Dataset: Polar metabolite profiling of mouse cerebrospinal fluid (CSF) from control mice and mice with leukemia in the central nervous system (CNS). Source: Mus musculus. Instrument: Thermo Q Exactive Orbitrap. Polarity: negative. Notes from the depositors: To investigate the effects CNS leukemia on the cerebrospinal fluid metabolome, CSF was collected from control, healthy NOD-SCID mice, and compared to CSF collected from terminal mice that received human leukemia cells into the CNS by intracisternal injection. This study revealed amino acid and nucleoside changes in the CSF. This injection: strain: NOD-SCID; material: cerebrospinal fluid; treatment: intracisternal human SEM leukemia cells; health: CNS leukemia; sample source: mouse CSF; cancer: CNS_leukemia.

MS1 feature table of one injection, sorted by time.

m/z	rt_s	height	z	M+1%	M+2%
287.041	507	8.4e5	-	-	-
369.081	507	6.7e5	-	-	-
202.049	507	6.4e5	-	-	-
375.086	507	6.3e5	-	-	-
140.919	507	6.1e5	-	-	-
241.036	507	6.1e5	-	-	-
401.037	507	6.1e5	-	-	-
353.036	507	5.3e5	-	-	-
331.054	509	2.4e6	1	6	-
212.057	509	1.5e6	-	-	-
371.029	509	1.1e6	-	-	-
367.100	509	9.7e5	-	-	-
250.057	509	7.6e5	-	-	-
367.089	509	7.4e5	-	-	-
291.084	511	4.8e6	1	13	-
211.002	511	2.7e6	-	-	-
163.081	511	2.6e6	-	-	-
213.982	511	1.9e6	-	-	-
245.044	511	1.7e6	-	-	-
242.951	511	1.6e6	-	-	-
103.000	511	1.6e6	-	-	-
163.037	511	1.6e6	-	-	-
246.062	511	1.6e6	-	-	-
166.033	511	1.2e6	-	-	-
279.040	511	1.1e6	-	-	-
302.052	511	9.9e5	-	-	-
293.069	511	9.8e5	-	-	-
355.070	511	6.1e5	-	-	-
301.067	511	5.7e5	-	-	-
340.068	511	5.5e5	-	-	-
417.068	511	5.2e5	-	-	-
339.074	512	5.4e6	1	12	-
135.020	512	4.5e6	-	-	-
320.999	512	2.6e6	-	-	-
214.956	512	2.6e6	-	-	-
216.954	512	2.5e6	-	-	-
165.033	512	2.3e6	-	-	-
337.088	512	2.0e6	-	-	-
353.019	512	2.0e6	-	-	-
418.996	512	1.9e6	1	9	-
361.078	512	1.6e6	-	-	-
244.949	512	1.5e6	-	-	-
351.003	512	1.3e6	-	-	-
226.013	512	1.1e6	-	-	-
279.073	512	8.0e5	-	-	-
247.027	512	7.1e5	-	-	-
515.035	513	3.0e6	-	-	-
506.981	513	2.2e6	1	27	-
331.088	513	1.1e6	-	-	-
517.052	513	7.5e5	-	-	-
461.062	513	4.9e5	-	-	-
135.023	514	5.0e6	-	-	-
135.041	514	2.1e6	-	-	-
343.034	514	1.7e6	-	-	-
215.068	514	1.5e6	-	-	-
391.001	514	1.4e6	-	-	-
325.024	514	1.2e6	-	-	-
338.077	514	1.1e6	-	-	-
315.020	514	1.1e6	-	-	-
322.078	514	7.4e5	-	-	-
231.051	514	6.5e5	-	-	-
351.016	514	6.5e5	-	-	-
357.068	514	5.6e5	-	-	-
353.037	514	5.2e5	-	-	-
431.051	515	3.5e6	-	-	-
489.057	515	1.4e6	-	-	-
279.066	515	7.7e5	-	-	-
396.961	515	5.9e6	-	-	-
229.976	515	4.3e6	-	-	-
349.040	515	3.5e6	-	-	-
335.073	515	3.4e6	-	-	-
316.991	515	2.5e6	-	-	-
103.007	515	2.3e6	-	-	-
300.066	515	2.2e6	-	-	-
460.048	515	2.2e6	-	-	-
279.069	515	2.1e6	-	-	-
343.014	515	1.5e6	-	-	-
277.038	515	1.4e6	-	-	-
338.051	515	1.3e6	-	-	-
371.010	515	1.1e6	-	-	-
345.068	515	1.0e6	-	-	-
351.056	515	9.9e5	-	-	-
103.032	515	9.0e5	-	-	-
247.063	515	8.8e5	-	-	-
308.981	515	8.8e5	-	-	-
301.078	515	8.5e5	-	-	-
310.057	515	8.5e5	-	-	-
426.937	515	7.4e5	-	-	-
419.064	515	7.3e5	-	-	-
475.075	515	6.9e5	-	-	-
390.107	515	6.6e5	-	-	-
507.081	515	6.2e5	-	-	-
413.093	515	5.4e5	-	-	-
276.988	515	5.3e5	-	-	-
334.078	515	5.3e5	-	-	-
134.989	517	6.0e6	-	-	-
295.013	517	5.7e6	-	-	-
263.058	517	4.9e6	-	-	-
163.034	517	3.8e6	-	-	-
355.052	517	3.4e6	1	21	-
324.066	517	2.3e6	-	-	-
138.038	517	2.3e6	-	-	-
329.062	517	2.1e6	-	-	-
137.036	517	1.9e6	-	-	-
343.052	517	1.8e6	-	-	-
135.011	517	1.5e6	-	-	-
394.009	517	1.3e6	1	9	-
325.059	517	1.2e6	-	-	-
516.037	517	1.2e6	-	-	-
331.078	517	1.0e6	-	-	-
283.987	517	1.0e6	-	-	-
455.116	517	9.3e5	-	-	-
192.052	517	9.2e5	-	-	-
247.027	517	9.2e5	-	-	-
230.067	517	8.2e5	-	-	-
273.073	517	7.4e5	-	-	-
248.078	517	7.3e5	-	-	-
304.068	517	7.2e5	-	-	-
432.052	517	6.7e5	-	-	-
365.074	517	6.5e5	-	-	-
229.036	517	5.4e5	-	-	-
253.047	517	5.4e5	-	-	-
343.089	518	6.1e5	-	-	-
293.099	519	2.6e6	-	-	-
307.067	519	2.4e6	-	-	-
185.009	519	2.2e6	-	-	-
347.062	519	1.5e6	-	-	-
275.054	519	9.7e5	-	-	-
322.049	519	8.9e5	-	-	-
503.071	519	8.9e5	-	-	-
433.099	519	8.2e5	-	-	-
264.062	519	7.4e5	-	-	-
439.110	519	7.2e5	-	-	-
222.062	519	7.1e5	-	-	-
346.079	519	6.0e5	-	-	-
447.059	519	5.9e5	-	-	-
483.044	519	5.5e5	-	-	-
286.057	520	1.1e6	-	-	-
326.073	520	9.5e5	-	-	-
315.094	520	7.8e5	-	-	-
155.012	520	4.1e6	-	-	-
262.057	520	1.9e6	-	-	-
354.068	520	1.5e6	-	-	-
232.046	520	1.2e6	-	-	-
238.049	520	9.2e5	-	-	-
249.062	520	7.7e5	-	-	-
271.046	520	7.5e5	-	-	-
531.066	520	7.4e5	-	-	-
366.971	520	5.6e5	-	-	-
311.062	522	5.2e6	1	10	-
135.071	522	2.9e6	-	-	-
215.020	522	1.4e6	-	-	-
351.094	522	1.2e6	-	-	-
261.073	522	1.2e6	-	-	-
242.062	522	1.0e6	-	-	-
307.033	522	1.0e6	-	-	-
255.028	522	8.3e5	-	-	-
317.052	522	7.0e5	-	-	-
325.067	522	6.1e5	-	-	-
350.054	522	5.5e5	-	-	-
331.068	523	1.6e6	-	-	-
469.030	523	1.4e6	1	17	-
361.058	523	8.0e5	-	-	-
441.035	523	7.9e5	-	-	-
353.090	523	7.7e5	-	-	-
316.068	523	5.2e6	1	4	-
321.046	523	4.1e6	-	-	-
351.075	523	4.0e6	1	6	-
362.054	523	2.5e6	-	-	-
132.868	523	2.2e6	-	-	-
334.058	523	1.9e6	-	-	-
350.079	523	1.6e6	-	-	-
467.086	523	1.2e6	-	-	-
322.086	523	1.2e6	-	-	-
253.056	523	1.1e6	-	-	-
241.036	523	1.1e6	-	-	-
497.025	523	1.1e6	1	11	-
237.050	523	1.0e6	-	-	-
82.030	523	9.9e5	-	-	-
397.080	523	9.7e5	-	-	-
542.045	523	9.2e5	-	-	-
491.084	523	8.9e5	-	-	-
289.029	523	8.8e5	-	-	-
423.024	523	8.7e5	-	-	-
481.101	523	6.6e5	-	-	-
478.089	523	6.3e5	-	-	-
451.090	523	6.1e5	-	-	-
367.069	523	6.1e5	-	-	-
352.057	523	5.3e5	-	-	-
227.942	523	5.0e5	-	-	-
378.073	524	3.0e6	-	-	-
88.040	525	4.5e6	-	-	-
144.006	525	2.8e6	-	-	-
156.043	525	2.5e6	-	-	-
323.079	525	2.4e6	-	-	-
375.999	525	2.3e6	-	-	-
465.070	525	1.7e6	-	-	-
144.976	525	1.5e6	-	-	-
255.015	525	1.5e6	-	-	-
72.943	525	1.5e6	-	-	-
